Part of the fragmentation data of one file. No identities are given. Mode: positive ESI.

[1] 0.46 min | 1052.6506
898.568/81% 743.862/100% 508.815/73%

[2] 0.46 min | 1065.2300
582.245/100%

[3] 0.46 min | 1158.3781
1118.691/75% 1116.005/52% 1004.628/86% 944.986/51% 942.570/49% 810.511/61%
722.459/70% 679.432/52% 654.233/55% 573.345/64% 508.717/47% 441.271/100%
415.262/46% 414.269/53%

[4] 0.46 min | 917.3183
766.135/100%

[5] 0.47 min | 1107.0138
1075.671/63% 987.610/77% 722.458/54% 679.415/46% 656.927/46% 635.391/49%
502.322/47% 498.384/47% 441.269/100% 415.258/61%

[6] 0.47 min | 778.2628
591.371/79% 547.330/79% 529.330/66% 503.307/100% 489.125/61% 485.646/69%
485.303/82% 461.478/64% 441.266/74% 415.257/82%

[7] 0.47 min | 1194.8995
828.509/97% 804.453/98% 678.428/100%

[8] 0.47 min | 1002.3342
987.595/56% 916.575/72% 855.532/86% 767.473/52% 722.456/64% 709.641/45%
652.417/51% 529.330/78% 503.307/71% 485.299/64% 458.295/54% 441.273/100%
415.258/52% 414.273/52%

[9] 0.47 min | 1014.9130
872.553/61% 700.955/60% 679.425/85% 573.344/65% 485.306/100% 473.858/53%
456.286/48% 441.269/57% 415.258/54% 414.265/56% 406.010/60%

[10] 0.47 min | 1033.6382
1030.637/100% 1004.627/68% 987.604/87% 960.589/70% 854.540/75% 811.495/74%
767.480/65% 722.456/64% 705.435/73% 678.432/63% 634.399/55% 590.379/80%
529.326/81% 441.272/91%

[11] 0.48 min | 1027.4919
999.615/39% 987.611/60% 916.568/45% 854.536/70% 767.475/41% 676.421/42%
591.365/38% 590.378/44% 546.353/40% 503.308/43% 458.298/55% 441.267/100%
415.255/53% 414.272/40%

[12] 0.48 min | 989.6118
986.619/32% 943.584/32% 899.555/35% 898.552/62% 872.543/32% 854.524/36%
828.516/35% 678.427/36% 546.352/39% 485.300/32% 459.286/35% 458.297/40%
441.272/100% 415.254/39%

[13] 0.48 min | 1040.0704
854.501/100% 532.394/81% 502.325/82% 466.147/78% 441.269/87%

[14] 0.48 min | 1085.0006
987.602/28% 898.567/36% 872.540/36% 854.530/34% 793.478/30% 785.508/30%
767.471/34% 679.430/34% 661.400/34% 590.381/31% 573.356/31% 529.324/42%
485.298/34% 441.269/100%

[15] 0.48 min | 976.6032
872.547/50% 854.535/64% 810.513/64% 713.672/46% 641.431/44% 573.350/47%
547.341/55% 529.327/71% 514.635/43% 503.310/67% 441.271/99% 415.260/100%

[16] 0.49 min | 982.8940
899.564/44% 854.532/43% 811.499/42% 767.472/42% 635.391/36% 591.366/37%
529.323/43% 503.307/50% 502.328/36% 485.298/40% 459.283/34% 441.270/100%
415.254/46% 414.269/35%

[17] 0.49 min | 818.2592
811.493/32% 793.479/32% 767.472/31% 679.409/51% 652.409/36% 635.397/43%
591.366/34% 590.379/38% 503.312/100% 485.299/42% 459.281/49% 458.296/33%
441.271/97% 415.254/53%

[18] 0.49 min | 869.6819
855.532/42% 811.503/37% 810.501/50% 767.465/39% 740.474/100% 705.425/41%
661.407/46% 547.337/53% 503.310/51% 485.299/57% 459.282/55% 441.271/63%
415.257/48% 414.271/51%

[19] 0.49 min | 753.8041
744.221/82% 580.685/68% 459.284/83% 415.251/100%

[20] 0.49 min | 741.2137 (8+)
2983.313/67% 1062.640/51% 564.371/46% 556.355/57% 524.496/44% 459.282/62%
451.991/39% 415.257/100%

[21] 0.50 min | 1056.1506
1048.634/38% 986.621/35% 942.587/48% 912.767/34% 899.537/32% 854.533/33%
705.429/28% 679.415/45% 617.381/28% 529.327/43% 492.987/23% 485.297/58%
459.280/41% 441.271/100%

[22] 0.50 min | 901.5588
899.558/39% 828.516/54% 740.470/42% 679.416/47% 678.428/36% 591.356/73%
547.335/51% 529.327/42% 503.313/53% 502.327/39% 485.295/47% 459.280/91%
441.272/94% 415.257/100%

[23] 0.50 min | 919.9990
916.567/40% 899.558/52% 898.560/43% 855.526/100% 766.484/44% 679.411/38%
678.425/41% 591.363/52% 547.339/45% 546.359/37% 503.310/40% 485.296/55%
441.272/66% 415.256/62%

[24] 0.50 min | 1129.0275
1118.683/71% 1092.687/61% 988.614/68% 898.555/84% 766.479/63% 696.430/55%
664.143/52% 652.428/56% 573.347/56% 457.210/42% 441.270/100%

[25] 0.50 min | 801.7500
751.869/28% 608.382/35% 573.363/27% 547.335/31% 529.319/26% 527.309/26%
485.297/28% 459.282/100% 415.256/50%

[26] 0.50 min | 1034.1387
1030.969/22% 1004.620/23% 987.604/39% 986.614/28% 943.580/23% 942.583/31%
916.566/27% 875.905/25% 855.544/21% 811.500/22% 485.298/38% 441.272/100%
415.256/28% 414.269/28%

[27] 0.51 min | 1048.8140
1039.666/35% 1031.644/50% 1004.626/44% 942.586/39% 899.544/41% 872.526/36%
855.528/46% 784.478/32% 766.463/31% 722.449/38% 591.359/43% 459.286/100%
441.270/58% 414.270/42%

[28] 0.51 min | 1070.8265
1004.614/68% 986.618/64% 960.606/66% 898.559/100% 872.542/65% 854.535/58%
811.511/91% 698.779/58% 635.383/57% 615.389/57% 503.310/80% 485.300/68%
439.260/58% 415.257/66%

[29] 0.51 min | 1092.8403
987.588/53% 986.603/61% 977.862/55% 767.469/66% 706.440/67% 588.362/57%
547.337/80% 529.318/72% 518.641/56% 455.638/44% 441.269/100% 415.840/53%

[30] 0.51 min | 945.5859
943.569/92% 899.541/92% 872.538/91% 854.530/94% 810.505/76% 784.495/85%
767.471/98% 766.483/90% 591.360/70% 547.340/71% 503.311/80% 458.299/76%
441.270/100% 415.257/88%

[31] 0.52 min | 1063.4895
1048.643/85% 994.503/78% 988.598/71% 900.584/66% 855.538/89% 811.486/74%
632.391/62% 617.386/64% 591.364/60% 546.351/75% 502.328/61% 441.272/100%
414.269/66% 403.529/61%

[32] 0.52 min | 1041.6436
1041.645/76% 828.517/72% 811.488/73% 790.536/65% 748.818/61% 659.923/61%
635.399/64% 547.330/71% 485.299/100% 441.273/98% 415.257/71%

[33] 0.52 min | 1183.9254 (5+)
3431.124/100% 1285.861/75% 1119.195/83% 613.537/63% 502.310/66% 500.554/75%
476.941/65%

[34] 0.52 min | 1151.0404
1038.452/100% 1003.987/93% 584.451/96% 564.343/82% 470.357/72%

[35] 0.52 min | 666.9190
551.832/77% 503.311/100% 459.285/61% 447.187/72% 415.255/69%

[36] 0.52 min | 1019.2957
943.589/100% 872.549/97% 772.145/91%

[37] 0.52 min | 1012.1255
987.624/89% 441.269/100% 400.278/75%

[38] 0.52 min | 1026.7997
986.614/92% 855.526/100% 854.544/70% 688.388/65% 660.032/69% 637.652/63%
635.392/70% 590.963/68% 590.384/74% 546.348/94% 529.330/71% 485.297/64%
415.256/74% 414.271/94%

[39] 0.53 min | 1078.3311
1074.661/91% 1031.637/79% 767.466/88% 766.475/97% 571.342/68% 556.819/68%
550.798/66% 502.640/70% 485.296/88% 459.284/92% 441.268/100% 439.560/70%
414.274/65%

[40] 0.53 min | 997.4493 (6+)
5151.649/90% 5115.612/100% 3919.696/80% 2406.131/68% 1972.393/77% 1872.227/68%
1265.753/66% 1048.681/74% 943.567/55% 916.552/65% 889.898/63% 658.107/53%
553.287/46% 454.357/48%

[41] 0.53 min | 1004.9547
822.040/100% 700.226/96% 414.269/87%

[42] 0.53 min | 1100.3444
856.519/100% 775.475/91% 547.334/97% 414.059/74%

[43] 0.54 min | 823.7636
5906.293/100% 4144.787/93% 4068.611/88% 1874.188/81% 1363.558/67% 850.659/77%

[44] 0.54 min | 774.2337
752.465/94% 740.478/100% 598.111/87% 450.263/69%

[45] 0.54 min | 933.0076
404.101/100%

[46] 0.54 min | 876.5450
869.696/100% 772.969/93% 557.754/80% 514.201/83% 441.266/97%

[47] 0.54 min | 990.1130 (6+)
3707.660/100% 635.054/73% 461.920/62% 441.272/76%

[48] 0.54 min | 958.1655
769.122/100% 679.410/91% 551.191/81%

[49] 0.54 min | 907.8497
823.923/100% 527.322/90%

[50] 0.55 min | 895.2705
652.098/91% 552.214/100% 547.455/96% 498.891/84%

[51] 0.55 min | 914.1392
552.084/100% 401.161/72%

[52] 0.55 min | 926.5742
488.438/100% 441.603/94%

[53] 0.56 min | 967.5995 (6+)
2574.379/98% 1109.315/100% 833.965/73% 760.633/90% 679.765/66% 671.375/78%
607.469/69% 539.865/74% 499.813/63% 397.166/76%

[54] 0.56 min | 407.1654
277.707/94% 204.097/100% 172.199/88% 126.055/94%

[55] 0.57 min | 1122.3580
764.892/100% 546.157/78% 455.157/81%

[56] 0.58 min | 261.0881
261.089/100% 220.020/3% 140.905/1% 105.111/4% 104.992/3% 104.107/5%
82.945/16% 80.948/5%

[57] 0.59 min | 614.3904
548.500/90% 545.544/100% 509.368/80% 457.526/78%

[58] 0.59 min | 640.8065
533.316/100%

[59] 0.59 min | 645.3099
3951.808/21% 1349.206/19% 1271.630/18% 645.296/100%

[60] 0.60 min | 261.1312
261.131/100% 202.886/1% 135.003/8% 134.019/1%

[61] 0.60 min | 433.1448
376.034/6% 375.040/82% 374.037/36% 280.092/100% 228.956/31% 226.952/33%
221.018/34% 212.254/5% 198.975/6% 160.968/9% 158.964/31% 104.107/29%
92.981/5% 90.977/19%

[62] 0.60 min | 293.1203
293.121/2% 288.866/2% 186.912/3% 177.025/8% 176.123/4% 176.041/3%
175.119/8% 160.982/2% 140.068/100% 125.945/2% 119.090/10% 118.086/11%
98.919/3% 96.922/2%

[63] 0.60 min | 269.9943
202.007/1% 134.019/100%

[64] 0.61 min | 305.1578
305.157/100% 289.832/1% 264.082/9% 246.869/4% 246.072/1% 244.871/4%
186.912/4% 177.025/5% 169.986/9% 134.018/1%

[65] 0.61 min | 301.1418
301.141/66% 254.899/66% 232.918/4% 204.923/12% 186.912/100% 180.904/5%
176.066/4% 165.988/4% 165.033/6% 164.930/49% 164.030/4% 156.806/2%
96.922/40% 63.986/2%

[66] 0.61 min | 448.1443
390.008/41% 374.037/62% 312.858/43% 312.001/12% 280.093/24% 254.899/50%
244.871/63% 243.929/35% 242.925/13% 177.025/25% 176.066/100% 174.939/12%
108.949/12% 106.951/28%

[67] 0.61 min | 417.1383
408.236/20% 312.857/17% 281.994/84% 280.092/34% 244.871/32% 232.898/20%
222.868/17% 214.007/39% 180.904/19% 96.922/100% 51.927/16%

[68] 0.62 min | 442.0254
396.018/2% 374.037/100% 169.985/1% 112.896/1%

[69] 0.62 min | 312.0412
244.871/6% 244.011/32% 228.036/9% 214.007/3% 186.912/3% 184.938/24%
176.066/100% 176.041/11% 176.030/16% 176.009/8% 168.964/5% 164.930/12%

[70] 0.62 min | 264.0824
264.082/100% 246.071/24% 228.038/9% 216.061/8% 206.055/19% 190.008/1%
168.964/6% 164.930/3% 162.015/1% 146.982/4% 135.977/1% 134.019/24%
112.896/2% 74.058/1%

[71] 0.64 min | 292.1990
292.198/1% 180.904/3% 175.119/62% 164.930/2% 118.086/100%

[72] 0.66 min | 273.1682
273.167/100% 273.132/13%

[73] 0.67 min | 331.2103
331.209/100% 262.842/2% 219.083/2% 186.945/1% 116.070/1% 98.984/1%
59.980/1%

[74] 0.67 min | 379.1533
379.151/100% 200.042/18% 180.205/15% 171.033/14% 90.103/14% 79.958/17%
71.895/15%

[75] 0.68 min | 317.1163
306.081/18% 270.875/17% 228.036/59% 202.886/22% 196.879/91% 180.904/100%
177.785/19% 168.964/22%

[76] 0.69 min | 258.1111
258.111/40% 184.073/4% 125.000/4% 104.107/100% 86.096/2%

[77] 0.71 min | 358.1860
358.184/2% 184.074/100% 175.119/7%

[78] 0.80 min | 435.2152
435.215/100% 284.591/4% 229.497/4% 208.017/4% 174.759/4% 157.847/4%
67.497/3% 52.550/3% 52.097/3%

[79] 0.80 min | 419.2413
419.241/100% 371.179/1% 93.863/1% 71.062/1% 50.075/1%

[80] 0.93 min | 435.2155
435.214/100% 247.547/27% 159.935/25% 77.137/24% 69.204/25% 50.581/19%

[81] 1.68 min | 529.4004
529.398/4% 511.388/1% 184.074/100% 86.096/1%

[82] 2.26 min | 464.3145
464.314/60% 446.306/48% 389.852/10% 310.309/47% 297.006/7% 292.300/100%
200.917/7% 181.950/6% 100.999/7%

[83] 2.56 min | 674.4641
660.504/6% 556.460/6% 545.315/7% 527.302/49% 489.248/24% 471.238/46%
435.219/6% 435.149/6% 433.187/46% 415.175/41% 323.186/100% 267.122/72%
260.049/6% 100.034/6%

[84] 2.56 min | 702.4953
596.665/80% 502.601/81% 335.715/100% 99.039/86% 73.062/69% 68.040/73%

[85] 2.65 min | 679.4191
679.417/100% 310.504/3% 205.104/4% 167.458/3% 151.330/3% 138.188/4%
123.180/4% 122.221/4% 82.518/3% 75.086/3% 72.508/3% 65.376/3%

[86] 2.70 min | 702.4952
647.185/99% 453.175/92% 405.263/100% 295.167/90% 203.246/96% 94.058/80%
90.899/69% 59.035/75%

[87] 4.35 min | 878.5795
675.357/22% 663.688/18% 581.244/24% 563.227/22% 527.300/88% 471.239/100%
415.174/96% 375.661/15% 356.969/18% 77.933/12% 69.020/16%

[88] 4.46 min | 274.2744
274.274/100% 255.408/1% 164.120/1% 100.945/1% 91.368/2%

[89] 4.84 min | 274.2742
274.274/100% 237.306/1% 84.932/1% 53.979/1%

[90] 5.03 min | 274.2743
274.274/100% 162.944/1% 136.844/1% 91.368/2%

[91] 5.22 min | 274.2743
274.274/100% 268.935/1% 202.477/1% 199.495/1% 198.556/1% 93.838/1%
91.374/2% 66.890/1%

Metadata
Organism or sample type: Homo sapiens
Instrument: Thermo Q Exactive Orbitrap
Sample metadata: extract: butanol-methanol 1:1; genotype: wild type control; material: prostate cancer cells; strain: 22Rv1; condition: 22rv1_CTL; chromatography: Reversed phase; Acquity CSH C18 (100 x 2.1mm, 1.7um)
Study: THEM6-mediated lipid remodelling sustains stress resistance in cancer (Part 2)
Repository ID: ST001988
